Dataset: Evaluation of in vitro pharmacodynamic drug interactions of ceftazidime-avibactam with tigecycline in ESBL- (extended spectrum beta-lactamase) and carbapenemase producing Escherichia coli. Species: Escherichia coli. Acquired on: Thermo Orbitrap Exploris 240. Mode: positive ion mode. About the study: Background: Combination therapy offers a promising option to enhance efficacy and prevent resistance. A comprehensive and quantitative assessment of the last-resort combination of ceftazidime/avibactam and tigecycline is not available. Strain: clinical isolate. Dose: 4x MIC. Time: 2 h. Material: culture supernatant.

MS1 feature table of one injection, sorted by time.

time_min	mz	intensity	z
4.30	74.0711	4.2e6	-
4.30	587.3864	1.4e6	1
4.30	543.3605	9.0e5	-
4.32	395.2367	3.7e6	-
4.32	251.1364	2.1e6	-
4.32	183.1490	2.1e6	-
4.32	558.3125	6.6e5	-
4.32	611.3752	6.0e5	-
4.33	539.3180	6.1e6	-
4.33	139.1189	9.6e5	-
4.33	267.1101	8.4e5	-
4.35	457.3016	2.8e6	-
4.35	561.3000	6.4e5	-
4.36	229.1077	3.5e6	-
4.36	229.1425	3.3e6	-
4.36	132.0984	1.1e6	-
4.36	620.3642	6.7e5	-
4.38	181.0969	1.0e6	-
4.38	305.3028	5.3e5	-
4.39	212.0739	1.4e6	-
4.39	562.3258	8.8e5	-
4.39	458.3050	7.4e5	-
4.39	743.4725	7.1e5	-
4.39	229.1277	7.1e5	-
4.41	229.2036	2.3e6	-
4.41	334.1792	1.3e6	-
4.41	607.3803	9.5e5	-
4.41	346.2332	7.5e5	-
4.41	472.3031	6.1e5	-
4.42	698.4435	2.2e6	1
4.42	492.2785	6.9e5	-
4.44	548.3104	5.5e5	-
4.44	399.2600	5.3e5	-
4.46	742.4694	1.6e6	-
4.46	536.3048	9.5e5	-
4.47	243.1830	1.5e6	-
4.47	711.4751	1.5e6	1
4.49	221.0919	1.3e6	-
4.49	755.5012	1.1e6	1
4.49	701.4431	7.0e5	-
